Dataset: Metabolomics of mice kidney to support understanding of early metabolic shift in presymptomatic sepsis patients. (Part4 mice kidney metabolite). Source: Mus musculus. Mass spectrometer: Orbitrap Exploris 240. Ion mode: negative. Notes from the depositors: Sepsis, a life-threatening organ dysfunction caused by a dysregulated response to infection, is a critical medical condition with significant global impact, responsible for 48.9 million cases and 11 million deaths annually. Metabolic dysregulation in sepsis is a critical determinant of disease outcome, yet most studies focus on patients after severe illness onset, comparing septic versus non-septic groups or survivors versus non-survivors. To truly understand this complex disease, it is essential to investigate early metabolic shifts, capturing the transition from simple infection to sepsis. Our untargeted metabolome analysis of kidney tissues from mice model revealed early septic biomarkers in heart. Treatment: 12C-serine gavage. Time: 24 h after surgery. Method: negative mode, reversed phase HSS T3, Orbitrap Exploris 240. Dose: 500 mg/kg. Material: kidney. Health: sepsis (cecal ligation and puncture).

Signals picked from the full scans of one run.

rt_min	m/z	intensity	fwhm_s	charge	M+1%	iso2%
1.44	127.870	2.7e5	3	-	-	-
1.44	207.837	2.6e5	3	-	-	-
1.44	287.052	2.6e5	3	-	-	-
1.44	205.840	2.5e5	3	-	-	-
1.44	227.895	1.6e5	3	-	-	-
1.44	197.902	1.1e5	3	-	-	-
1.44	137.899	1.1e5	3	-	-	-
1.44	163.847	1.0e5	5	-	-	-
1.44	161.850	9.8e4	5	-	-	-
1.44	209.834	8.7e4	5	-	-	-
1.44	343.995	8.4e4	10	-	-	-
1.44	147.030	7.1e4	5	-	-	-
1.45	302.147	2.8e5	4	1	12	-
1.45	111.020	1.1e5	3	-	-	-
1.45	185.057	8.4e4	5	-	-	-
1.45	380.924	7.5e4	3	-	-	-
1.45	382.921	6.7e4	3	-	-	-
1.46	219.099	4.1e5	3	-	-	-
1.46	179.056	3.1e5	3	-	-	-
1.46	417.917	2.3e5	3	1	22	-
1.46	203.068	1.9e5	3	-	-	-
1.46	406.112	1.7e5	3	-	-	-
1.46	185.947	1.4e5	3	-	-	-
1.46	267.072	6.7e4	3	-	-	-
1.48	220.083	4.3e5	3	1	7	-
1.48	370.047	3.5e5	3	-	-	-
1.48	259.986	3.3e5	3	-	-	-
1.48	160.062	3.3e5	3	-	-	-
1.48	380.167	3.3e5	2	-	-	-
1.48	283.078	2.9e5	4	1	8	-
1.48	119.035	2.5e5	3	-	-	-
1.48	374.042	2.4e5	3	-	-	-
1.48	388.058	2.1e5	3	-	-	-
1.48	284.047	1.9e5	3	-	-	-
1.48	214.989	1.9e5	3	-	-	-
1.48	266.088	1.9e5	3	1	8	-
1.48	329.044	1.4e5	3	-	-	-
1.48	75.009	1.3e5	6	-	-	-
1.48	345.088	1.2e5	3	-	-	-
1.48	308.971	1.2e5	6	-	-	-
1.48	300.990	1.0e5	3	-	-	-
1.48	486.975	9.9e4	3	-	-	-
1.48	249.958	8.9e4	3	-	-	-
1.48	384.072	8.1e4	3	-	-	-
1.48	267.994	7.9e4	3	-	-	-
1.48	352.997	7.6e4	3	-	-	-
1.49	317.020	8.9e4	3	-	-	-
1.50	187.019	1.6e5	3	-	-	-
1.50	263.038	1.2e5	4	-	-	-
1.50	131.035	1.2e5	3	-	-	-
1.50	237.062	7.8e4	3	-	-	-
1.51	157.872	4.7e5	4	-	-	-
1.51	247.963	3.5e5	3	-	-	-
1.51	296.917	2.9e5	2	-	-	-
1.51	178.880	2.4e5	3	-	-	-
1.51	110.958	2.1e5	3	-	-	-
1.51	344.947	1.6e5	4	-	-	-
1.51	277.904	1.4e5	3	-	-	-
1.51	159.870	1.1e5	3	-	-	-
1.51	260.940	9.9e4	2	-	-	-
1.51	346.944	9.3e4	4	-	-	-
1.51	271.915	8.7e4	3	-	-	-
1.51	180.879	8.5e4	3	-	-	-
1.51	219.009	7.2e4	3	-	-	-
1.52	183.848	1.7e5	5	-	-	-
1.52	185.845	1.2e5	5	-	-	-
1.52	255.822	8.1e4	7	-	-	-
1.52	238.875	7.4e4	5	-	-	-
1.52	228.846	7.1e4	3	-	-	-
1.53	225.897	5.1e5	3	-	-	-
1.53	135.902	4.3e5	3	-	-	-
1.53	215.869	4.2e5	3	-	-	-
1.53	125.873	3.3e5	4	-	-	-
1.53	166.995	3.2e5	3	-	-	-
1.53	217.866	2.7e5	3	-	-	-
1.53	271.105	2.5e5	3	-	-	-
1.53	127.870	2.4e5	4	-	-	-
1.53	205.840	2.1e5	5	-	-	-
1.53	207.837	2.0e5	5	-	-	-
1.53	197.808	1.9e5	5	-	-	-
1.53	227.894	1.7e5	3	-	-	-
1.53	195.811	1.7e5	5	-	-	-
1.53	197.902	1.4e5	3	-	-	-
1.53	137.899	1.3e5	4	-	-	-
1.53	219.846	1.2e5	4	-	-	-
1.53	229.874	8.8e4	3	-	-	-
1.53	221.843	8.7e4	4	-	-	-
1.53	180.973	7.9e4	6	-	-	-
1.54	129.936	3.6e5	3	-	-	-
1.54	116.929	3.1e5	22	-	-	-
1.54	347.071	2.7e5	3	-	-	-
1.54	233.078	2.2e5	3	-	-	-
1.54	222.098	2.0e5	3	-	-	-
1.54	269.055	2.0e5	3	-	-	-
1.54	302.055	1.8e5	3	-	-	-
1.54	144.923	1.5e5	3	-	-	-
1.54	258.075	1.4e5	3	-	-	-
1.54	101.941	1.3e5	3	-	-	-
1.54	173.926	1.2e5	3	-	-	-
1.54	233.042	1.2e5	2	-	-	-
1.54	85.947	1.2e5	3	-	-	-
1.54	590.194	1.1e5	3	-	-	-
1.54	119.908	8.0e4	4	-	-	-
1.54	274.985	7.9e4	4	-	-	-
1.54	143.935	7.3e4	5	-	-	-
1.54	101.934	7.3e4	6	-	-	-
1.54	143.046	7.2e4	3	-	-	-
1.54	192.034	7.0e4	2	-	-	-
1.56	244.167	4.6e5	2	-	-	-
1.56	274.105	4.4e5	2	-	-	-
1.56	216.099	3.4e5	3	-	-	-
1.56	243.028	2.8e5	2	-	-	-
1.56	144.030	2.7e5	2	-	-	-
1.56	155.046	2.3e5	2	-	-	-
1.56	261.073	2.2e5	4	-	-	-
1.56	162.982	2.1e5	25	-	-	-
1.56	336.091	1.8e5	3	-	-	-
1.56	199.073	1.8e5	2	-	-	-
1.56	290.099	1.8e5	2	-	-	-
1.56	303.131	1.7e5	4	-	-	-
1.56	262.105	1.6e5	2	-	-	-
1.56	243.062	1.6e5	2	-	-	-
1.56	203.068	1.4e5	3	-	-	-
1.56	159.078	1.3e5	3	-	-	-
1.56	260.089	1.0e5	4	-	-	-
1.56	425.092	1.0e5	3	-	-	-
1.56	229.987	9.9e4	4	-	-	-
1.56	345.214	9.8e4	3	-	-	-
1.56	89.044	8.7e4	4	-	-	-
1.56	128.035	8.6e4	3	-	-	-
1.56	240.018	8.1e4	2	-	-	-
1.56	300.120	7.7e4	2	-	-	-
1.56	357.104	7.7e4	3	-	-	-
1.56	219.099	7.5e4	3	-	-	-
1.56	277.976	6.9e4	3	-	-	-
1.56	154.947	6.6e4	55	-	-	-
1.56	287.136	6.5e4	4	-	-	-
1.56	186.934	6.4e4	4	-	-	-
1.57	99.009	4.3e5	3	-	-	-
1.57	225.985	3.3e5	3	-	-	-
1.57	191.020	2.7e5	3	-	-	-
1.57	129.019	1.9e5	3	-	-	-
1.57	254.015	1.9e5	3	-	-	-
1.57	111.009	1.4e5	3	-	-	-
1.57	355.009	1.4e5	3	-	-	-
1.57	142.999	1.3e5	3	-	-	-
1.57	208.986	1.3e5	3	-	-	-
1.57	295.031	8.8e4	3	-	-	-
1.57	229.048	7.1e4	3	-	-	-
1.57	85.030	6.8e4	3	-	-	-
1.58	103.004	4.7e5	3	-	-	-
1.58	160.842	2.6e5	3	-	-	-
1.58	315.885	2.1e5	3	-	-	-
1.58	317.882	1.4e5	3	-	-	-
1.58	223.039	1.3e5	3	-	-	-
1.58	404.081	9.1e4	2	-	-	-
1.58	253.131	8.5e4	3	-	-	-
1.58	227.868	8.2e4	3	-	-	-
1.58	252.018	6.5e4	3	-	-	-
1.59	457.113	1.1e5	2	-	-	-
1.60	71.014	2.4e5	3	-	-	-
1.60	274.025	1.6e5	4	-	-	-
1.60	227.937	1.4e5	3	-	-	-
1.60	320.955	1.1e5	2	-	-	-
1.60	232.939	1.0e5	3	-	-	-
1.60	424.110	9.8e4	3	-	-	-
1.60	222.911	8.3e4	4	-	-	-
1.60	319.947	7.8e4	3	-	-	-
1.61	331.948	5.0e5	2	-	-	-
1.61	215.937	1.4e5	4	-	-	-
1.61	159.011	7.9e4	4	-	-	-
1.61	390.870	7.0e4	4	1	21	-
1.62	221.902	2.8e5	5	-	-	-
1.62	257.879	1.6e5	5	-	-	-
1.62	259.876	1.1e5	5	-	-	-
1.62	228.081	1.1e5	3	-	-	-
1.62	223.901	9.2e4	14	-	-	-
1.62	177.913	9.0e4	5	-	-	-
1.63	275.089	3.7e5	3	1	11	-
1.63	331.916	1.8e5	3	-	-	-
1.63	333.913	1.2e5	3	-	-	-
1.63	339.838	8.3e4	8	1	25	36
1.66	164.836	1.1e5	11	-	-	-
1.66	183.848	8.4e4	5	-	-	-
1.66	257.914	7.8e4	10	-	-	-
1.67	256.955	6.5e4	12	-	-	-
1.68	196.029	2.0e5	4	-	-	-
1.68	317.937	1.4e5	4	-	-	-
1.68	287.926	1.1e5	4	-	-	-
1.68	116.035	9.1e4	4	-	-	-
1.68	319.934	7.8e4	4	-	-	-
1.68	289.923	6.6e4	4	-	-	-
1.69	197.808	2.6e5	10	-	-	-
1.69	219.845	2.2e5	10	-	-	-
1.69	195.811	2.1e5	10	-	-	-
1.69	255.822	1.8e5	10	-	-	-
1.69	257.819	1.8e5	10	-	-	-
1.69	199.805	1.2e5	10	-	-	-
1.71	163.847	1.8e5	10	-	-	-
1.71	209.834	1.6e5	10	-	-	-
1.71	254.982	1.1e5	4	-	-	-
1.71	187.874	9.7e4	10	-	-	-
1.71	189.871	8.2e4	8	-	-	-
1.72	207.837	4.9e5	10	-	-	-
1.72	205.840	4.6e5	10	-	-	-
1.72	116.929	2.0e5	5	-	-	-
1.72	270.911	1.9e5	4	-	-	-
1.72	161.850	1.8e5	10	-	-	-
1.72	272.908	1.1e5	4	-	-	-
1.72	238.875	8.8e4	10	-	-	-
1.72	293.885	7.5e4	8	-	-	-
1.72	228.846	7.2e4	10	-	-	-
1.72	213.873	6.5e4	10	-	-	-
1.73	221.842	1.5e5	10	-	-	-
1.73	146.046	1.1e5	5	-	-	-
1.75	145.014	1.0e5	6	-	-	-
1.75	170.833	8.3e4	11	-	-	-
1.75	307.856	7.5e4	11	-	-	-
1.75	101.024	7.1e4	6	-	-	-
1.75	269.879	6.4e4	6	-	-	-
1.76	201.136	2.9e5	3	1	8	-
1.76	197.902	2.7e5	10	-	-	-
1.76	167.979	2.0e5	3	-	-	-
1.76	229.874	1.5e5	10	-	-	-
1.76	136.863	1.2e5	10	-	-	-
1.76	219.863	1.1e5	10	-	-	-
1.76	199.899	9.8e4	10	-	-	-
1.76	239.903	8.1e4	11	-	-	-
1.76	153.913	7.8e4	9	-	-	-
1.76	465.787	6.9e4	11	1	31	-
1.76	231.871	6.4e4	10	-	-	-
1.78	132.868	3.6e5	10	-	-	-
1.78	134.865	3.2e5	10	-	-	-
1.78	155.874	1.9e5	10	-	-	-
1.78	157.872	1.2e5	7	-	-	-
1.78	180.900	8.2e4	11	-	-	-
1.79	230.115	2.2e5	3	1	10	-
1.80	175.025	3.6e5	3	-	-	-
1.80	358.209	1.8e5	3	1	12	-
1.81	116.929	2.0e5	7	-	-	-
1.81	342.088	1.0e5	3	-	-	-
1.81	351.057	9.9e4	4	1	12	-
1.82	322.045	4.8e5	2	-	-	-
1.82	157.931	6.8e4	10	-	-	-
1.83	403.141	4.5e5	2	-	-	-
1.83	262.002	4.3e5	3	-	-	-
1.83	449.147	4.2e5	2	-	-	-
1.83	419.933	3.8e5	4	1	22	5
1.83	400.055	3.2e5	3	1	14	-
1.83	270.010	3.2e5	3	1	11	-
1.83	446.061	2.7e5	3	1	14	-
1.83	251.973	2.3e5	3	-	-	-
1.83	330.072	2.2e5	3	-	-	-
1.83	316.036	2.1e5	2	-	-	-
1.83	349.119	1.7e5	3	-	-	-
1.83	517.134	1.2e5	2	-	-	-
1.83	303.005	1.1e5	3	-	-	-
1.83	491.006	1.1e5	2	-	-	-
1.83	286.062	1.1e5	3	-	-	-
1.83	373.927	1.1e5	4	-	-	-
1.83	241.945	1.1e5	3	-	-	-
1.83	168.963	9.0e4	3	-	-	-
1.83	198.994	8.9e4	3	-	-	-
1.83	278.049	8.8e4	3	-	-	-
1.83	653.940	8.6e4	3	1	34	-
1.83	335.076	8.0e4	2	-	-	-
1.83	324.036	7.8e4	3	-	-	-
1.83	307.000	7.6e4	4	-	-	-
1.83	116.072	6.4e4	3	-	-	-
1.83	258.999	6.4e4	3	-	-	-
1.84	103.920	7.9e4	3	-	-	-
1.84	242.015	7.6e4	3	-	-	-
1.84	253.971	6.8e4	3	-	-	-
1.84	252.962	6.4e4	4	-	-	-
1.85	250.965	2.2e5	4	-	-	-
1.85	328.982	1.8e5	5	-	-	-
1.85	240.937	1.5e5	5	-	-	-
1.85	276.139	1.3e5	3	-	-	-
1.85	582.866	9.3e4	5	-	-	-
1.85	143.935	9.0e4	22	-	-	-
1.85	242.934	8.6e4	5	-	-	-
1.85	374.987	7.5e4	5	-	-	-
1.85	318.953	7.2e4	5	-	-	-
1.85	276.913	6.9e4	5	-	-	-
1.85	278.910	6.4e4	5	-	-	-
1.89	356.098	3.0e5	3	1	17	-
1.89	116.929	2.3e5	7	-	-	-
1.89	323.029	1.1e5	3	-	-	-
1.89	549.168	8.6e4	3	-	-	-
1.90	304.869	1.8e5	28	1	14	-
1.90	248.904	6.6e4	13	-	-	-
1.91	327.969	3.6e5	3	-	-	-
1.91	329.966	2.4e5	3	-	-	-
1.91	348.859	1.9e5	28	-	-	-
1.91	337.997	1.7e5	3	-	-	-
1.91	348.026	1.2e5	3	-	-	-
1.91	173.093	9.7e4	3	-	-	-
1.92	272.173	1.7e5	3	-	-	-
1.92	239.903	9.4e4	13	-	-	-
1.92	134.988	8.3e4	13	-	-	-
1.92	336.859	7.1e4	14	-	-	-
1.93	160.842	3.5e5	10	-	-	-
1.93	162.839	3.5e5	9	1	4	-
1.93	272.958	9.8e4	3	-	-	-
1.93	258.978	9.6e4	3	-	-	-
1.93	126.881	9.4e4	16	-	-	-
1.93	128.035	9.0e4	4	-	-	-
1.93	304.984	8.3e4	3	-	-	-
1.93	180.900	8.0e4	13	-	-	-
1.93	170.871	7.9e4	26	-	-	-
1.93	136.910	7.6e4	25	-	-	-
1.93	187.861	6.7e4	4	-	-	-
1.93	128.878	6.7e4	18	-	-	-
1.93	305.992	6.6e4	2	-	-	-
1.95	333.121	1.3e5	4	-	-	-
1.95	116.035	7.7e4	4	-	-	-
1.95	178.018	6.8e4	5	-	-	-
1.96	124.007	2.4e5	5	-	-	-
1.96	244.167	8.2e4	4	-	-	-
1.96	250.929	8.0e4	3	-	-	-
1.97	195.811	1.6e5	12	-	-	-
1.97	255.822	1.6e5	11	-	-	-
1.97	119.035	7.0e4	3	-	-	-
1.98	317.937	4.8e5	4	1	6	58
1.98	170.833	8.6e4	13	-	-	-
1.98	177.040	7.8e4	4	-	-	-
1.98	353.913	6.9e4	4	-	-	-
1.98	355.910	6.5e4	4	-	-	-
1.99	197.808	2.1e5	12	-	-	-
1.99	257.819	1.5e5	11	-	-	-
1.99	199.805	8.6e4	12	-	-	-
1.99	228.846	7.5e4	12	-	-	-
1.99	256.955	6.7e4	13	-	-	-
2.01	219.845	2.5e5	12	-	-	-
2.01	221.842	1.6e5	12	-	-	-
2.01	229.874	1.5e5	13	-	-	-
2.02	303.083	7.9e4	3	-	-	-
2.02	257.078	7.3e4	4	-	-	-
2.03	129.936	3.1e5	6	-	-	-
2.03	163.847	2.5e5	8	-	-	-
2.03	209.834	1.7e5	8	-	-	-
2.03	173.926	1.5e5	6	-	-	-
2.03	144.923	1.4e5	6	-	-	-
2.03	123.902	1.2e5	24	-	-	-
2.03	101.941	1.2e5	25	-	-	-
2.03	119.908	1.1e5	3	-	-	-
2.03	85.947	9.0e4	7	-	-	-
2.03	293.885	8.4e4	12	-	-	-
2.03	123.878	8.1e4	9	-	-	-
2.03	213.873	8.1e4	7	-	-	-
2.03	165.844	7.7e4	10	-	-	-
2.03	283.856	7.0e4	11	-	-	-
2.04	197.902	3.9e5	12	-	-	-
2.04	116.929	2.6e5	8	-	-	-
2.04	161.850	2.1e5	11	-	-	-
2.04	187.874	1.4e5	7	-	-	-
2.04	219.863	1.4e5	11	-	-	-
2.04	199.899	1.4e5	13	-	-	-
2.04	163.941	1.4e5	14	-	-	-
2.04	129.867	1.2e5	11	-	-	-
2.04	153.913	1.1e5	7	-	-	-
2.04	179.936	1.0e5	14	-	-	-
2.04	189.871	1.0e5	7	-	-	-
2.04	238.875	1.0e5	12	-	-	-
2.04	223.902	8.1e4	13	-	-	-
2.04	511.792	8.0e4	13	-	-	-
2.04	307.856	7.9e4	15	-	-	-
2.04	133.907	7.8e4	7	-	-	-
2.04	148.879	7.5e4	13	-	-	-
2.04	143.884	7.2e4	6	-	-	-
2.04	465.787	7.1e4	13	1	32	-
2.04	275.918	6.8e4	11	-	-	-
2.08	180.917	7.2e4	6	-	-	-
2.09	229.952	2.9e5	4	-	-	-
2.09	232.976	2.8e5	4	-	-	-
2.09	188.949	2.3e5	4	-	-	-
2.09	313.004	2.3e5	4	-	-	-
2.09	233.947	1.5e5	9	-	-	-
2.09	144.959	1.4e5	4	-	-	-
2.09	203.014	1.4e5	4	-	-	-
2.09	185.963	1.3e5	4	-	-	-
2.09	71.014	8.6e4	4	-	-	-
2.09	234.976	8.4e4	4	-	-	-
2.09	201.038	7.7e4	4	-	-	-
2.09	115.021	7.5e4	6	-	-	-
2.10	199.978	4.9e5	3	-	-	-
2.10	241.974	4.4e5	3	1	19	-
2.10	225.957	3.5e5	3	-	-	-
2.10	99.926	2.7e5	3	-	-	-
2.10	187.978	2.5e5	4	-	-	-
2.10	183.947	2.4e5	4	-	-	-
2.10	245.966	2.2e5	3	-	-	-
2.10	268.978	2.1e5	4	1	8	-
2.10	174.962	1.9e5	3	-	-	-
2.10	229.972	1.8e5	4	-	-	-
2.10	201.957	1.7e5	5	-	-	-
2.10	227.973	1.6e5	4	-	-	-
2.10	87.009	1.3e5	4	-	-	-
2.10	221.012	1.1e5	4	-	-	-
2.10	157.968	1.0e5	5	-	-	-
